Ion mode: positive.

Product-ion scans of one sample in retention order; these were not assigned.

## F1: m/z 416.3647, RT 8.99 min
-----
79.0552 ... 2
83.0867 ... 2
95.0858 ... 2
107.0478 ... 2
122.0727 ... 2
123.0812 ... 3
137.1231 ... 2
150.0666 ... 5
151.0751 ... 61
152.0812 ... 3
161.0592 ... 2
165.0881 ... 2
166.0861 ... 2
177.0927 ... 8
191.1080 ... 16
192.1133 ... 3
205.1216 ... 8
416.3653 ... 100
-----

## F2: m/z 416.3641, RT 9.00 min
-----
99.0464 ... 1
107.0471 ... 2
122.0710 ... 1
123.0785 ... 2
135.0811 ... 2
145.1010 ... 1
150.0698 ... 1
151.0751 ... 33
152.0810 ... 4
153.0798 ... 1
157.0849 ... 1
165.1003 ... 1
177.0909 ... 8
191.1079 ... 9
201.1342 ... 1
205.1206 ... 3
206.1188 ... 1
416.3657 ... 100
-----

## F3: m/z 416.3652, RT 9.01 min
-----
95.0486 ... 2
95.0844 ... 2
122.0698 ... 4
123.0796 ... 4
150.0670 ... 7
151.0754 ... 43
152.0815 ... 4
152.0924 ... 4
163.1096 ... 2
164.0876 ... 2
176.0825 ... 2
177.0924 ... 8
191.1067 ... 14
205.1212 ... 4
219.1426 ... 2
387.3446 ... 2
397.3455 ... 2
416.3661 ... 100
-----

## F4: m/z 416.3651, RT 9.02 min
-----
97.0626 ... 2
150.0449 ... 2
151.0750 ... 29
152.0804 ... 4
177.0905 ... 6
191.1055 ... 4
195.0580 ... 2
211.1480 ... 2
227.0892 ... 2
292.3014 ... 2
327.1420 ... 2
332.2744 ... 2
339.2783 ... 2
340.2710 ... 2
355.3186 ... 2
377.3836 ... 2
414.3094 ... 2
416.3666 ... 100
-----

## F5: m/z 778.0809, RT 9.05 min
-----
211.0921 ... 8
245.9330 ... 8
246.9247 ... 8
295.9500 ... 7
297.9338 ... 10
298.9068 ... 8
317.9365 ... 9
348.9877 ... 8
447.9641 ... 9
449.9492 ... 11
541.9655 ... 9
561.9622 ... 8
693.9907 ... 100
694.9962 ... 8
736.0361 ... 54
775.4050 ... 9
775.6229 ... 12
778.0740 ... 9
-----

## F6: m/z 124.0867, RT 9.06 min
-----
82.9394 ... 7
124.0867 ... 100
-----

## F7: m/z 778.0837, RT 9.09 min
-----
122.0791 ... 6
137.0564 ... 7
173.0048 ... 6
182.9622 ... 7
184.0689 ... 10
254.9684 ... 9
297.9268 ... 20
314.9707 ... 6
327.9825 ... 8
337.1580 ... 6
357.2713 ... 8
368.9870 ... 6
443.4183 ... 7
459.3161 ... 8
693.9922 ... 100
695.0014 ... 12
736.0439 ... 23
737.0495 ... 6
-----

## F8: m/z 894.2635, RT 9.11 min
-----
91.0567 ... 13
149.0443 ... 46
167.0555 ... 23
225.0431 ... 43
268.9767 ... 14
285.0082 ... 59
286.0061 ... 13
297.0855 ... 14
299.0574 ... 51
341.0168 ... 13
355.0708 ... 100
356.0698 ... 30
359.0273 ... 64
361.0375 ... 15
371.1006 ... 53
372.1036 ... 32
429.0912 ... 17
445.1192 ... 32
-----

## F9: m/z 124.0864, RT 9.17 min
-----
83.0626 ... 3
124.0871 ... 100
-----

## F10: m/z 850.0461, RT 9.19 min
-----
127.1121 ... 7
167.0979 ... 5
227.9232 ... 6
229.9141 ... 5
243.9405 ... 15
245.9247 ... 9
245.9483 ... 9
246.9287 ... 7
390.0107 ... 6
411.9296 ... 6
421.9792 ... 7
523.9550 ... 6
563.9681 ... 8
655.9604 ... 5
675.9791 ... 17
693.9929 ... 9
808.0074 ... 100
808.9946 ... 14
-----

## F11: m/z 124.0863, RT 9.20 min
-----
112.0395 ... 5
124.0859 ... 100
-----

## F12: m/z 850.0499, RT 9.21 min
-----
81.0608 ... 5
92.0316 ... 8
135.0951 ... 6
185.9493 ... 8
212.9176 ... 6
227.9232 ... 6
245.9357 ... 9
246.9248 ... 10
247.9384 ... 7
256.2040 ... 7
259.1026 ... 8
291.9445 ... 9
431.9371 ... 7
471.9466 ... 7
675.9784 ... 14
807.9983 ... 100
808.9951 ... 17
815.2701 ... 6
-----

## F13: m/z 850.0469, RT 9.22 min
-----
95.0830 ... 4
123.0385 ... 7
155.9938 ... 5
199.1389 ... 4
232.9283 ... 6
245.9440 ... 12
246.9129 ... 5
269.9345 ... 5
301.1311 ... 4
319.9137 ... 4
329.9745 ... 6
451.9514 ... 5
563.9652 ... 7
636.9806 ... 4
675.9724 ... 16
807.9996 ... 100
809.0041 ... 11
850.0483 ... 5
-----

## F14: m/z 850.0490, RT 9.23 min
-----
175.9904 ... 5
212.9143 ... 4
237.9468 ... 2
243.9385 ... 4
245.9413 ... 4
246.9197 ... 4
319.9316 ... 5
340.9236 ... 2
347.2488 ... 3
543.9519 ... 6
563.9776 ... 4
675.9758 ... 13
693.9758 ... 3
807.9083 ... 3
808.0023 ... 100
808.9974 ... 22
809.9964 ... 5
850.0516 ... 5
-----

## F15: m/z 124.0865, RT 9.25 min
-----
122.0545 ... 3
124.0870 ... 100
-----

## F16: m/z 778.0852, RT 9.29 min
-----
149.1360 ... 7
225.0477 ... 8
225.9232 ... 12
230.9674 ... 5
234.9662 ... 5
236.9584 ... 9
245.9310 ... 6
253.0975 ... 5
317.9351 ... 14
429.9491 ... 6
449.9664 ... 9
450.9359 ... 6
643.5435 ... 5
693.9271 ... 6
693.9918 ... 100
695.0029 ... 18
736.0338 ... 23
737.0329 ... 6
-----

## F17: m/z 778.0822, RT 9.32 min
-----
123.0821 ... 7
152.9959 ... 4
171.0155 ... 4
214.1588 ... 4
234.9568 ... 8
243.9444 ... 7
337.9396 ... 5
384.9981 ... 5
439.9874 ... 4
521.9583 ... 5
541.9640 ... 5
579.9868 ... 4
693.9902 ... 100
694.9965 ... 13
695.9822 ... 6
736.0335 ... 19
737.0374 ... 4
756.3763 ... 4
-----

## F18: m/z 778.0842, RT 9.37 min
-----
115.1149 ... 10
153.0062 ... 7
197.0084 ... 7
221.1308 ... 7
234.0817 ... 7
243.9373 ... 26
245.9371 ... 11
317.9381 ... 18
431.3999 ... 8
449.9604 ... 12
469.9565 ... 19
561.9710 ... 16
693.9878 ... 100
694.0640 ... 11
695.0007 ... 12
736.0325 ... 16
737.0362 ... 8
778.0862 ... 7
-----

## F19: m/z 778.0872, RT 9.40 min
-----
234.9604 ... 10
254.9731 ... 5
271.1113 ... 6
275.1998 ... 5
337.3333 ... 6
337.9619 ... 5
376.0577 ... 7
413.1849 ... 5
429.9557 ... 8
449.9947 ... 5
541.9580 ... 10
561.9808 ... 7
693.9912 ... 100
695.0035 ... 20
735.9636 ... 6
736.0373 ... 40
737.0320 ... 13
776.5629 ... 5
-----

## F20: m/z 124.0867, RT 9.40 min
-----
84.0443 ... 4
124.0864 ... 100
-----

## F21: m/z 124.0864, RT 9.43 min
-----
84.0486 ... 2
124.0866 ... 100
-----

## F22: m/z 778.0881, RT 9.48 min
-----
183.9511 ... 6
241.9469 ... 8
243.9408 ... 30
244.9338 ... 8
277.2552 ... 5
315.9422 ... 7
317.9338 ... 9
409.9382 ... 6
435.2452 ... 5
529.8983 ... 6
541.9883 ... 6
561.9662 ... 10
612.5826 ... 7
693.9906 ... 100
694.9628 ... 5
695.0027 ... 11
736.0402 ... 27
737.0381 ... 12
-----

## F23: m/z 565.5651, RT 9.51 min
-----
109.0628 ... 2
139.0602 ... 3
281.2967 ... 23
282.2803 ... 63
283.2830 ... 12
293.1824 ... 2
299.3072 ... 35
300.3100 ... 8
301.3086 ... 3
309.3272 ... 25
310.3104 ... 64
311.3143 ... 14
327.3380 ... 52
328.3339 ... 10
545.4915 ... 3
548.5647 ... 2
563.4252 ... 3
565.5699 ... 100
-----

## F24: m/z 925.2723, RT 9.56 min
-----
223.0630 ... 8
225.0423 ... 7
245.9364 ... 7
247.9307 ... 14
250.9133 ... 4
285.0077 ... 5
299.0599 ... 16
355.0686 ... 14
359.0320 ... 6
371.0997 ... 19
372.1029 ... 10
373.1014 ... 5
429.0902 ... 10
445.1200 ... 13
677.9751 ... 5
789.9896 ... 9
922.0096 ... 100
923.0143 ... 23
-----

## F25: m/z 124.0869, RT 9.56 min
-----
83.0601 ... 21
124.0853 ... 100
-----

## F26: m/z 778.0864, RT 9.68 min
-----
129.9816 ... 7
198.9999 ... 7
227.9221 ... 8
230.9227 ... 8
241.9497 ... 37
243.9395 ... 24
244.9233 ... 10
263.9602 ... 13
337.9593 ... 12
350.9605 ... 9
354.9960 ... 13
355.0632 ... 7
469.9597 ... 19
504.3214 ... 8
561.9746 ... 11
693.9937 ... 100
736.0363 ... 17
778.0937 ... 8
-----

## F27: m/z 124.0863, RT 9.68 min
-----
83.0518 ... 6
122.0822 ... 11
124.0846 ... 100
-----

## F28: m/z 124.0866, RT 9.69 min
-----
107.0604 ... 3
124.0863 ... 100
-----

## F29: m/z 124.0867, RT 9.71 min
-----
123.0898 ... 18
123.9612 ... 3
124.0368 ... 17
124.0862 ... 100
-----

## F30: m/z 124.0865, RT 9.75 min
-----
84.0464 ... 14
124.0875 ... 100
-----

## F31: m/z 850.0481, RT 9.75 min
-----
165.9384 ... 3
198.1317 ... 3
212.9177 ... 4
227.9247 ... 5
228.9091 ... 6
243.9409 ... 3
245.9371 ... 7
246.9200 ... 6
254.9620 ... 5
319.9237 ... 3
523.9449 ... 4
543.9703 ... 5
675.9783 ... 10
808.0008 ... 100
808.9548 ... 4
808.9991 ... 15
810.0132 ... 3
850.0503 ... 7
-----

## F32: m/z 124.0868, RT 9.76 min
-----
107.0110 ... 5
124.0867 ... 100
-----

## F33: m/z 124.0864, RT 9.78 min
-----
79.9466 ... 5
124.0860 ... 100
-----

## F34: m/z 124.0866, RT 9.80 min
-----
123.0478 ... 8
123.0859 ... 16
123.9528 ... 7
124.0351 ... 5
124.0878 ... 100
-----

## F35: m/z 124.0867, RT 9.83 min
-----
123.0490 ... 2
123.0900 ... 17
123.9679 ... 4
124.0372 ... 21
124.0875 ... 100
-----

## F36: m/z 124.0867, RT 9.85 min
-----
83.0644 ... 5
124.0874 ... 100
-----

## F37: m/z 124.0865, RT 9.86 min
-----
123.0883 ... 15
123.1073 ... 9
123.9584 ... 5
124.0381 ... 3
124.0858 ... 100
-----

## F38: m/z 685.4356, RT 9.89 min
-----
665.4568 ... 1
685.4352 ... 100
-----

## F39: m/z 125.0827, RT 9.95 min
-----
82.0638 ... 7
84.0580 ... 6
123.0561 ... 8
125.0800 ... 100
-----

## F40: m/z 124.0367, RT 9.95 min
-----
83.0619 ... 14
84.0112 ... 14
107.0552 ... 12
124.0371 ... 100
-----

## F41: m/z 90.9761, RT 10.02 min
-----
88.0048 ... 92
89.0042 ... 100
-----

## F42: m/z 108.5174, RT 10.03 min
-----
85.0037 ... 8
86.0103 ... 7
87.0041 ... 100
87.1088 ... 3
88.0037 ... 42
89.9499 ... 5
90.0084 ... 5
94.0119 ... 6
95.0124 ... 8
96.0104 ... 88
97.0111 ... 28
98.0127 ... 30
98.9492 ... 8
99.0205 ... 6
100.0154 ... 6
105.0155 ... 8
106.0124 ... 15
-----
